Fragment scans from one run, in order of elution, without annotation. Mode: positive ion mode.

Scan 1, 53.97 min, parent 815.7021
**Abundant (above 30% of base peak)** 184.055
**Less abundant (10-30%)** 185.077
**Low abundance (below 10%)** 757.551, 757.151, 717.327, 572.293, 560.057, 551.897, 527.992, 524.169, 510.954, 482.957, 472.153, 467.890, 448.257, 424.759, 309.037, 298.107, 287.164, 186.095, 125.062, 96.959, 86.098, 80.989

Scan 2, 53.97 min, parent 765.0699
**Abundant (above 30% of base peak)** 747.034, 746.535, 692.745, 621.834, 614.550, 591.651, 586.399, 582.141, 581.724, 576.545, 555.055, 547.325, 512.828, 511.799, 503.047, 497.043, 479.940, 460.512, 454.830, 451.660, 433.132, 401.975, 394.915, 385.836, 185.194, 88.964
**Less abundant (10-30%)** 552.848, 536.865, 535.952, 513.721, 497.682, 422.984, 409.230, 370.777, 199.171, 123.062

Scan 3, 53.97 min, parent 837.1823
**Abundant (above 30% of base peak)** 552.046, 184.033, 102.053
**Less abundant (10-30%)** 652.604, 583.978, 577.479, 538.790, 526.952, 525.076, 509.949, 467.753
**Low abundance (below 10%)** 808.916, 777.031, 734.985, 653.758, 583.231, 582.916, 556.524, 555.875, 517.753, 512.855, 486.162, 483.652, 466.440, 427.735, 417.978, 403.410, 402.449, 383.800, 383.471, 355.865, 346.270, 341.291, 301.052, 289.113, 142.037

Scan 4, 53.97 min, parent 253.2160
**Abundant (above 30% of base peak)** 197.067, 140.995, 98.990, 56.916
**Less abundant (10-30%)** 236.218, 228.845, 225.133, 211.044, 179.048, 123.054, 121.026, 109.119, 107.084, 96.960, 95.023, 83.084, 80.987, 71.015, 69.026
**Low abundance (below 10%)** 235.179, 217.075, 207.117, 199.249, 192.946, 155.010, 150.929, 137.034, 133.102, 126.900, 119.075, 113.021, 111.006, 104.905, 89.083, 58.985, 54.999

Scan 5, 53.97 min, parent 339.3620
**Abundant (above 30% of base peak)** 322.257, 304.260, 135.012, 111.121, 97.123, 85.032, 83.086, 81.004, 71.062, 69.095, 56.986
**Less abundant (10-30%)** 162.922, 150.007, 149.142, 142.052, 137.127, 136.086, 128.145, 125.984, 125.076, 123.096, 121.142, 113.961, 112.011, 106.989, 101.063, 100.048, 98.003, 96.094, 86.010, 84.053, 71.974, 70.082, 66.907, 54.941
**Low abundance (below 10%)** 167.174

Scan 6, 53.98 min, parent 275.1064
**Abundant (above 30% of base peak)** 196.958, 105.061
**Less abundant (10-30%)** 257.195, 200.874, 172.949, 163.014, 151.020, 135.141, 133.084, 121.093, 119.057, 109.096, 94.998, 56.971, 44.937
**Low abundance (below 10%)** 232.939, 206.888, 205.117, 201.977, 191.108, 189.011, 177.156, 164.972, 161.140, 149.035, 141.009, 124.995, 122.932, 111.031, 106.861, 89.075, 85.023, 83.073, 70.877, 68.916, 54.978

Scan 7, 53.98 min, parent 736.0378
**Abundant (above 30% of base peak)** 583.845, 552.071, 510.312, 509.894, 467.811, 383.797, 88.068, 74.095
**Less abundant (10-30%)** 689.773, 683.255, 657.776, 620.819, 620.087, 618.800, 563.117, 554.989, 545.029, 541.937, 538.943, 525.374, 524.775, 522.028, 496.788, 482.882, 482.181, 458.876, 441.766, 441.091, 440.102, 427.482, 426.064, 412.684, 399.487, 371.929, 188.872
**Low abundance (below 10%)** 183.999

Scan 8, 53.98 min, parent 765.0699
**Abundant (above 30% of base peak)** 184.015, 102.113, 88.076
**Less abundant (10-30%)** 524.021, 135.863
**Low abundance (below 10%)** 755.818, 682.037, 681.391, 629.212, 622.901, 581.796, 569.575, 569.079, 551.245, 550.865, 546.872, 523.169, 522.840, 515.878, 508.607, 484.345, 469.677, 468.905, 465.789, 442.904, 441.852, 437.698, 425.913, 409.750, 397.376, 396.999, 369.130, 359.359, 350.940, 329.265, 120.969

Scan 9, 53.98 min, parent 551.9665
**Abundant (above 30% of base peak)** 467.832, 425.829, 383.793, 355.727
**Less abundant (10-30%)** 509.928, 300.954, 299.025, 241.054, 240.114, 239.083, 227.116, 224.965, 223.047, 220.999
**Low abundance (below 10%)** 466.774, 424.898, 383.028, 382.700, 371.289, 370.988, 370.056, 369.368, 357.054, 355.160, 354.853, 300.260, 299.843, 297.038, 296.062, 295.080, 226.027, 222.006, 166.962, 151.004, 149.963, 148.945

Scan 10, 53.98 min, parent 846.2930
**Abundant (above 30% of base peak)** 298.837, 295.301, 238.995, 224.930, 221.136, 184.034, 149.043
**Less abundant (10-30%)** 762.405, 694.677, 573.515, 569.490, 429.092, 369.182, 313.075, 299.144, 294.962, 287.216, 245.004, 226.956, 193.128, 72.889
**Low abundance (below 10%)** 781.594, 768.587, 748.882, 744.259, 693.017, 631.267, 603.026, 548.752, 547.561, 508.312, 440.715, 325.074, 280.897, 239.746, 236.930

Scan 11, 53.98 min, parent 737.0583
**Abundant (above 30% of base peak)** 553.949, 102.109
**Less abundant (10-30%)** 660.061, 585.965, 526.944, 511.917, 385.823, 88.027
**Low abundance (below 10%)** 696.129, 659.669, 635.674, 618.093, 614.656, 593.732, 558.749, 547.100, 538.802, 527.321, 488.874, 484.812, 470.159, 469.713, 468.663, 442.679, 428.053, 427.657, 409.183, 400.872, 399.704, 386.282, 383.804, 373.877, 357.345, 356.829, 184.033, 74.078

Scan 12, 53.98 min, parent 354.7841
**Abundant (above 30% of base peak)** 284.998, 91.010, 73.048
**Less abundant (10-30%)** 268.876
**Low abundance (below 10%)** 303.095, 269.319, 93.015

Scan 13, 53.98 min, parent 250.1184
**Abundant (above 30% of base peak)** 232.227, 231.873, 203.981, 193.971, 161.977, 161.051, 120.988, 105.079, 101.087, 83.076, 58.987, 56.966, 54.895
**Less abundant (10-30%)** 233.031, 207.913, 206.248, 190.100, 186.132, 180.065, 177.118, 175.978, 172.026, 166.149, 156.914, 147.890, 137.960, 134.954, 123.057, 119.029, 118.150, 107.121, 99.007, 95.103, 93.130, 87.065, 81.112

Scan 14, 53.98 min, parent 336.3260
**Abundant (above 30% of base peak)** 319.198, 241.941, 149.063, 136.904, 136.106, 97.105, 95.074, 88.125, 71.066
**Less abundant (10-30%)** 290.036, 280.159, 276.239, 259.014, 250.224, 234.005, 220.786, 208.248, 195.250, 194.175, 183.864, 183.120, 170.142, 163.016, 156.171, 154.988, 151.040, 141.928, 133.058, 121.158, 119.117, 109.093, 84.869, 74.001, 68.903, 59.930, 56.964

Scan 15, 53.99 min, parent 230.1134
**Abundant (above 30% of base peak)** 101.051, 100.034, 69.057
**Less abundant (10-30%)** 212.011, 194.883, 188.066, 170.046, 156.083, 150.886, 148.122, 141.887, 123.052, 116.008, 113.970, 97.981, 88.074, 56.959, 54.891
**Low abundance (below 10%)** 215.058, 202.156, 194.126, 184.087, 168.850, 152.055, 149.163, 141.033, 139.058, 133.882, 109.931, 107.099, 86.077, 72.909, 70.935, 69.967, 57.914, 55.923

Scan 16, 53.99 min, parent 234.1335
**Abundant (above 30% of base peak)** 217.061, 173.056, 155.036, 111.079
**Less abundant (10-30%)** 178.157, 159.981, 146.954, 129.020, 101.134, 89.048, 56.996, 54.992
**Low abundance (below 10%)** 219.074, 216.103, 206.046, 199.071, 192.104, 187.907, 177.836, 145.059, 135.989, 133.002, 132.026, 128.056, 119.012, 109.010, 107.106, 100.022, 98.967, 95.015, 92.965, 84.996, 83.051, 70.899, 69.076, 67.089

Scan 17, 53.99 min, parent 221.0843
**Abundant (above 30% of base peak)** 148.973
**Less abundant (10-30%)** 91.059, 72.991
**Low abundance (below 10%)** 214.891, 209.011, 205.153, 195.040, 178.057, 177.013, 167.078, 163.195, 145.186, 139.102, 135.075, 124.988, 123.051, 121.021, 111.067, 107.072, 99.072, 94.984, 92.994, 91.982, 89.071, 83.107, 75.068, 74.010, 70.933, 69.096, 66.941, 63.050, 59.001, 56.980, 55.025, 44.955, 42.919

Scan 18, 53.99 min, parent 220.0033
**Abundant (above 30% of base peak)** 177.958, 141.984, 96.105, 94.996
**Less abundant (10-30%)** 205.063, 202.092, 192.115, 164.055, 160.029, 158.949, 141.076, 136.023, 133.088, 105.089, 101.111, 76.905
**Low abundance (below 10%)** 204.073, 203.198, 190.133, 176.996, 160.953, 157.902, 155.094, 135.038, 122.065, 120.933, 120.100, 105.931, 100.011, 97.925, 96.906, 92.075, 78.052, 71.069, 57.020, 54.986

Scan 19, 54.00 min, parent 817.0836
**Abundant (above 30% of base peak)** 583.910, 551.975, 509.824, 467.745, 440.757, 384.091, 184.045
**Less abundant (10-30%)** 739.924, 707.755, 655.182, 608.019, 592.518, 552.420, 525.885, 524.910, 524.567, 522.752, 521.440, 509.206, 494.862, 483.695, 482.782, 441.520, 425.777, 399.883, 399.390, 383.721, 355.879, 185.028
**Low abundance (below 10%)** 557.628, 510.322, 506.615, 504.604, 452.765, 437.657, 414.730

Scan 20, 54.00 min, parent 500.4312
**Abundant (above 30% of base peak)** 74.043
**Low abundance (below 10%)** 446.807, 427.356, 402.670, 394.084, 374.773, 358.762, 356.925, 356.428, 338.316, 286.780, 243.949, 227.029, 203.091, 202.148, 175.111, 143.019, 142.137, 116.984, 101.114, 59.997, 58.963, 55.934

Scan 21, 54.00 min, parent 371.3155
**Abundant (above 30% of base peak)** 357.144, 287.016, 91.098, 72.995
**Less abundant (10-30%)** 359.773, 359.443, 355.118, 301.037, 285.752, 285.226, 284.921, 268.990, 149.059, 147.002, 131.017, 128.999, 110.935, 100.913, 92.984, 75.007, 71.057
**Low abundance (below 10%)** 354.683, 345.398, 302.943, 302.080, 300.351, 299.166, 294.982, 271.052, 195.149, 187.021, 168.996, 147.950, 99.079, 74.085, 56.979

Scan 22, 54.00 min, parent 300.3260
**Abundant (above 30% of base peak)** 300.322, 282.047, 240.127, 237.061, 97.135, 71.084, 56.990
**Less abundant (10-30%)** 284.193, 266.062, 257.966, 253.948, 247.026, 239.773, 210.799, 201.966, 199.979, 189.923, 187.187, 182.888, 163.209, 153.949, 140.177, 139.124, 137.922, 135.030, 133.064, 100.001, 98.997, 95.015, 89.065, 88.027, 86.025, 82.943, 81.035, 74.087
**Low abundance (below 10%)** 171.821

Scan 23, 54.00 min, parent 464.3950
**Abundant (above 30% of base peak)** 431.071, 360.928
**Less abundant (10-30%)** 359.060, 342.943, 171.062, 90.949, 74.079, 73.090
**Low abundance (below 10%)** 447.190, 444.874, 430.061, 407.736, 404.470, 359.942, 358.153, 344.758, 343.980, 341.833, 284.889, 226.905, 225.042, 223.015, 201.024, 181.072, 178.170, 177.082, 169.128, 167.936, 166.933, 151.068, 149.948, 149.061, 123.053, 102.141, 93.026, 58.038

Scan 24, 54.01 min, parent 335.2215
**Abundant (above 30% of base peak)** 149.045, 88.043
**Less abundant (10-30%)** 317.079, 241.006, 225.006, 142.142, 123.093, 120.934, 102.122, 89.017, 85.082, 70.962, 56.982
**Low abundance (below 10%)** 301.090, 300.152, 299.055, 273.207, 271.297, 270.890, 264.031, 251.018, 245.901, 244.753, 234.923, 218.859, 202.175, 192.949, 153.142, 146.965, 145.038, 134.997, 113.992, 107.095, 95.098, 66.976, 58.904

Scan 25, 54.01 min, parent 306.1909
**Abundant (above 30% of base peak)** 99.110, 88.102
**Low abundance (below 10%)** 288.156, 270.152, 264.148, 246.183, 245.883, 235.901, 228.181, 227.077, 217.226, 216.798, 191.156, 172.939, 170.981, 164.966, 164.041, 148.090, 144.992, 143.995, 125.829, 120.012, 113.032, 110.969, 105.137, 102.039, 97.017, 94.127, 85.040, 74.089, 73.072, 70.906, 68.972, 56.948, 54.974

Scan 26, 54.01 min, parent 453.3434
**Abundant (above 30% of base peak)** 435.408, 102.140
**Less abundant (10-30%)** 435.046, 336.181, 240.211, 210.174, 209.144, 95.066
**Low abundance (below 10%)** 446.031, 435.899, 425.137, 417.188, 411.050, 394.690, 394.307, 389.804, 370.067, 369.252, 365.362, 325.930, 307.041, 302.176, 290.915, 227.905, 227.233, 226.209, 179.939, 162.078, 142.998, 123.077, 109.065, 90.937, 87.963, 85.000, 81.038, 71.037

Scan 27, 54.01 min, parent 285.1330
**Abundant (above 30% of base peak)** 268.940, 144.132, 143.084, 142.081, 98.979, 88.043, 85.055, 71.075, 56.904, 54.984
**Less abundant (10-30%)** 271.098, 267.247, 222.859, 201.178, 197.145, 187.043, 160.886, 149.125, 141.096, 124.956, 122.954, 117.105, 102.136, 94.999, 89.982, 89.085, 80.996, 69.069
**Low abundance (below 10%)** 243.242, 239.119, 213.051, 159.851, 159.015, 107.095, 83.026, 55.969

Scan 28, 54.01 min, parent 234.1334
**Abundant (above 30% of base peak)** 179.110, 57.025
**Low abundance (below 10%)** 219.133, 218.095, 217.048, 207.165, 192.939, 189.128, 179.841, 177.021, 175.011, 163.128, 160.893, 159.056, 156.057, 153.005, 150.997, 148.083, 147.017, 137.036, 135.007, 133.104, 131.965, 123.117, 121.068, 119.111, 109.066, 101.100, 96.996, 95.130, 91.004, 85.048, 83.070, 81.056, 68.939, 55.075

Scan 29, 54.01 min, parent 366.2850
**Abundant (above 30% of base peak)** 101.052, 88.107, 58.969, 56.936
**Less abundant (10-30%)** 349.193, 324.404, 310.262, 289.217, 202.076, 175.175, 163.078, 157.157, 149.111, 138.161, 135.017, 131.094, 116.966, 109.046, 102.101, 99.051, 97.065, 74.053, 71.039
**Low abundance (below 10%)** 336.407, 323.073, 273.005, 259.999, 254.169, 224.227, 208.135, 147.142, 123.075, 99.921, 82.957, 69.092, 57.985

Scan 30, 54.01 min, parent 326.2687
**Abundant (above 30% of base peak)** 242.029, 58.922
**Less abundant (10-30%)** 183.084, 121.050, 88.018, 70.990, 57.009
**Low abundance (below 10%)** 309.057, 308.342, 291.277, 283.951, 266.187, 253.125, 229.947, 226.973, 224.005, 211.828, 210.131, 181.938, 175.179, 167.154, 165.131, 164.111, 150.952, 146.975, 145.186, 143.179, 133.059, 117.116, 103.053, 102.084, 99.085, 95.052, 89.022, 87.019, 85.019

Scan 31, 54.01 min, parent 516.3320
**Abundant (above 30% of base peak)** 102.067, 88.089
**Less abundant (10-30%)** 355.307, 119.129, 89.045
**Low abundance (below 10%)** 507.837, 499.126, 498.147, 482.122, 463.175, 460.331, 459.049, 457.333, 422.114, 415.246, 413.734, 404.213, 400.217, 389.812, 360.241, 358.979, 355.893, 327.054, 295.117, 281.042, 270.163, 257.040, 228.825, 212.134, 184.093, 134.866, 133.024, 107.141, 90.091, 85.008, 74.083

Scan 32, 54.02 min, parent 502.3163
**Abundant (above 30% of base peak)** 88.125
**Less abundant (10-30%)** 102.128
**Low abundance (below 10%)** 485.398, 446.400, 441.675, 415.375, 397.140, 372.430, 364.986, 361.247, 347.869, 343.069, 330.681, 310.950, 308.363, 297.190, 258.271, 193.002, 188.868, 183.127, 132.148, 122.960, 120.932, 119.004, 91.025, 74.952, 73.902, 72.027

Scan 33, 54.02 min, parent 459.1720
**Abundant (above 30% of base peak)** 370.236, 300.023, 299.043, 240.024, 239.032, 226.015, 224.981, 222.028, 221.156, 166.984, 158.967, 150.044, 149.028, 102.067
**Less abundant (10-30%)** 383.161, 346.864, 333.119, 312.831, 271.337, 227.056, 167.993, 123.081, 91.030, 88.912, 88.124, 73.043
**Low abundance (below 10%)** 443.373, 442.147, 418.310, 313.208, 296.270, 295.910, 281.265, 242.952, 133.029, 74.062

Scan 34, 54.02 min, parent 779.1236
**Abundant (above 30% of base peak)** 609.099, 581.901, 549.930, 525.922, 517.960, 513.850, 512.781, 486.023, 88.019
**Less abundant (10-30%)** 718.913, 592.373, 577.056, 563.535, 556.077, 544.954, 524.928, 522.790, 516.446, 498.443, 471.822, 468.837, 466.226, 465.792, 464.704, 445.055, 429.796, 428.957, 427.980, 424.719, 423.783, 402.888, 386.671, 381.888, 358.798, 229.018, 106.945

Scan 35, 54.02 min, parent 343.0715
**Abundant (above 30% of base peak)** 162.997, 105.114, 91.021, 73.002
**Less abundant (10-30%)** 327.159, 326.827, 325.105, 301.210, 255.252, 254.908, 189.170, 102.072, 101.067, 92.985
**Low abundance (below 10%)** 300.681, 284.312, 283.035, 259.083, 257.174, 244.957, 242.812, 240.210, 233.247, 228.965, 215.061, 212.872, 183.802, 141.093, 129.067, 111.081, 95.067, 84.997, 83.043, 74.989, 73.936, 56.941

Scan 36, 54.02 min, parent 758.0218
**Abundant (above 30% of base peak)** 298.994, 184.127
**Less abundant (10-30%)** 552.924, 415.052, 400.851, 384.746, 238.994
**Low abundance (below 10%)** 584.885, 525.889, 523.460, 522.689, 515.507, 511.013, 509.818, 503.010, 468.708, 457.486, 442.841, 441.995, 429.106, 426.885, 359.268, 358.886, 356.709, 355.134, 340.959, 281.142, 227.782, 225.002, 221.094, 166.943, 149.045, 124.985, 90.984, 86.088, 73.011

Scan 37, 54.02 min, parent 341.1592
**Abundant (above 30% of base peak)** 325.926, 99.057, 91.053, 73.050, 57.012
**Less abundant (10-30%)** 325.285, 100.016, 97.073, 93.025, 91.908, 85.978, 85.109, 73.945, 71.076
**Low abundance (below 10%)** 324.914, 324.155, 300.099, 289.220, 282.256, 270.144, 268.326, 264.210, 256.196, 202.966, 196.091, 173.790, 170.131, 160.200, 154.988, 109.068, 89.017, 81.026, 70.079, 68.968, 58.008, 54.892

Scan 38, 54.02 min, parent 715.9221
**Abundant (above 30% of base peak)** 590.963, 577.925, 510.124, 509.788, 482.882, 467.820, 440.748, 425.783, 121.061
**Less abundant (10-30%)** 697.300, 605.014, 591.381, 590.632, 563.772, 551.598, 548.862, 542.043, 541.017, 532.923, 521.793, 514.066, 506.918, 471.932, 424.786, 405.874, 399.749, 398.696, 382.771, 355.357
**Low abundance (below 10%)** 631.138, 591.768, 526.909, 508.021, 483.875, 480.924, 441.443

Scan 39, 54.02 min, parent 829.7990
**Abundant (above 30% of base peak)** 570.544
**Less abundant (10-30%)** 523.416, 184.181, 183.839
**Low abundance (below 10%)** 794.352, 770.404, 768.863, 695.426, 693.057, 685.778, 666.430, 651.820, 646.773, 646.461, 645.811, 624.478, 605.609, 571.041, 538.211, 504.194, 503.666, 486.250, 466.366, 359.000, 340.258, 316.018, 272.157, 225.261, 224.051, 135.121, 107.058, 86.932, 86.026, 85.002, 83.092, 80.926

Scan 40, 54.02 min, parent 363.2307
**Abundant (above 30% of base peak)** 148.963, 56.954
**Less abundant (10-30%)** 251.049
**Low abundance (below 10%)** 348.350, 345.101, 335.010, 306.794, 303.265, 276.979, 269.161, 265.233, 245.080, 232.946, 228.912, 225.103, 223.193, 203.822, 201.891, 195.956, 184.899, 179.199, 173.146, 152.953, 151.053, 144.983, 143.004, 137.121, 133.105, 121.066, 120.097, 111.111, 108.924, 88.897, 85.057, 71.022, 59.964

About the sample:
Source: Homo sapiens
Instrument: Orbitrap Eclipse
This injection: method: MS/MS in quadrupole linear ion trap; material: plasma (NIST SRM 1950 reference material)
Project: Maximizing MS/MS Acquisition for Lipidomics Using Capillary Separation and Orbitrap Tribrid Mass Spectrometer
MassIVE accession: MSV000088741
